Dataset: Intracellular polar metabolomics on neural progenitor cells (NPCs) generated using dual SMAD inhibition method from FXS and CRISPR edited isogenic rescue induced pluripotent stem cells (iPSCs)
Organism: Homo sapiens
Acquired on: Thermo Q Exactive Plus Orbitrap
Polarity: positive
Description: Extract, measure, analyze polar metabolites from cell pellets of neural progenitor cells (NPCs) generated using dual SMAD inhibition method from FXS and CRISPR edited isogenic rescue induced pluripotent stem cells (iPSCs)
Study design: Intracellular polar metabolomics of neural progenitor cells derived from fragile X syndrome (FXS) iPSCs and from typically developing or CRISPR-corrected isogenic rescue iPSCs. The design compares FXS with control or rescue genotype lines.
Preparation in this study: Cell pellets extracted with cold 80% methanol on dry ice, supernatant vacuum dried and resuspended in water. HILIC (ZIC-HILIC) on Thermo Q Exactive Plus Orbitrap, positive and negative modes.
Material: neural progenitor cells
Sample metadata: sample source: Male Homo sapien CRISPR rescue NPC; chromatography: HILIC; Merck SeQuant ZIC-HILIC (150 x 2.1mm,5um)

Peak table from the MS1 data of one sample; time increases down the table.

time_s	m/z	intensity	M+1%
484	140.002	1.3e5	-
484	320.090	7.7e4	-
484	252.134	6.7e4	-
485	97.992	3.5e5	-
485	149.128	1.6e5	-
485	231.153	1.2e5	-
485	217.129	9.3e4	-
485	163.144	7.7e4	-
487	142.134	3.0e5	-
487	264.191	2.9e5	-
487	193.154	1.9e5	-
487	236.139	1.9e5	-
487	340.153	1.5e5	-
487	248.233	1.3e5	-
487	178.105	1.3e5	-
487	296.065	1.1e5	-
487	136.097	8.7e4	-
488	146.165	4.5e5	-
488	193.097	4.3e5	-
488	348.070	3.6e5	-
488	335.094	3.4e5	-
488	107.061	2.4e5	-
488	225.144	2.3e5	-
488	343.164	1.9e5	-
488	315.127	1.8e5	-
488	255.155	1.7e5	-
488	143.154	1.6e5	-
488	226.050	1.4e5	-
488	277.061	1.3e5	-
488	232.040	1.3e5	-
488	158.165	1.3e5	-
488	156.149	1.2e5	-
488	183.160	8.4e4	-
488	122.060	6.7e4	-
489	128.071	3.7e5	-
489	294.202	2.7e5	-
489	337.096	1.6e5	-
489	209.149	1.4e5	-
489	359.091	9.9e4	-
489	233.149	8.1e4	-
